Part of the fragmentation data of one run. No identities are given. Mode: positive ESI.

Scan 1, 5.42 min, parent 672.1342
Big peaks: m/z 549.0225 / 415.0349 / 341.0185
Mid-size peaks: m/z 672.1365 / 655.1072 / 637.0884 / 623.0372 / 565.0510 / 534.9685 / 434.0485 / 358.0526 / 353.2710 / 335.2593 / 223.0652

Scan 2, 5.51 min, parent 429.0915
Big peaks: m/z 114.0375
Mid-size peaks: m/z 347.2204 / 142.0352 / 101.0982 / 90.0910
Small peaks: m/z 371.1270

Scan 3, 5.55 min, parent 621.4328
Big peaks: m/z 621.4281
Mid-size peaks: m/z 429.0905 / 395.2846
Small peaks: m/z 587.4746 / 491.3627 / 322.2459

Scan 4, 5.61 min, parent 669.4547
Big peaks: m/z 669.4488
Mid-size peaks: m/z 653.4282 / 355.0705
Small peaks: m/z 653.0287 / 634.4477 / 339.2868 / 283.2650 / 133.0863

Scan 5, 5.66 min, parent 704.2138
Big peaks: m/z 355.0717
Mid-size peaks: m/z 445.1187 / 429.0892 / 371.0974 / 356.0676 / 341.0188 / 281.0506 / 267.9929 / 208.0731 / 99.1143 / 73.0470
Small peaks: m/z 446.1190 / 267.0006 / 85.1011

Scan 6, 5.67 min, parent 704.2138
Big peaks: m/z 445.1181 / 371.1002 / 355.0699
Mid-size peaks: m/z 567.1088 / 496.4068 / 356.0728 / 281.0524 / 225.0596 / 224.0641 / 184.0721 / 105.0677
Small peaks: m/z 429.0869 / 399.2533 / 223.0627

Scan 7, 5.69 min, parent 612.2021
Big peaks: m/z 445.1034 / 429.0889 / 355.0685 / 341.0176 / 281.0487 / 221.0837
Mid-size peaks: m/z 415.0638 / 415.0430 / 371.0844 / 342.0151 / 297.0803 / 282.0451 / 209.0474 / 149.0414

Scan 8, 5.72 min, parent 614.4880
Big peaks: m/z 614.4824 / 415.2524
Mid-size peaks: m/z 597.4589 / 505.1057 / 465.3723 / 445.1238 / 374.1048 / 357.3590 / 357.0696 / 327.2928 / 283.1772 / 281.0476 / 211.0428 / 68.0563

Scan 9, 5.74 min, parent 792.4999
Big peaks: m/z 792.4960
Mid-size peaks: m/z 733.4217
Small peaks: m/z 649.5156 / 625.0430 / 487.3736 / 305.2484 / 222.0298 / 129.1078

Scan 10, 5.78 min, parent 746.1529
Big peaks: m/z 489.0582 / 415.0354 / 281.0504 / 147.0635 / 133.0855
Mid-size peaks: m/z 624.5138 / 624.0350 / 623.0457 / 549.0187 / 474.9983 / 357.0447 / 223.0629 / 177.1099 / 89.0603

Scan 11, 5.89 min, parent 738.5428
Big peaks: m/z 597.4880 / 184.0731
Mid-size peaks: m/z 738.5440 / 598.4885 / 185.0718 / 165.0895 / 124.9982
Small peaks: m/z 667.5773 / 355.0697 / 245.2256 / 243.2079 / 95.0878

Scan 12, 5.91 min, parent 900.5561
Big peaks: m/z 900.5501
Mid-size peaks: m/z 841.4838 / 343.3206 / 146.9839
Small peaks: m/z 641.5377

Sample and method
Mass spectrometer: 6560 Q-TOF LC/MS
Study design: Untargeted LC-HRMS lipidomics platform applied to zebrafish liver tissue.
Run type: pooled QC
Data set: Lipidomics of zebrafish liver tissues
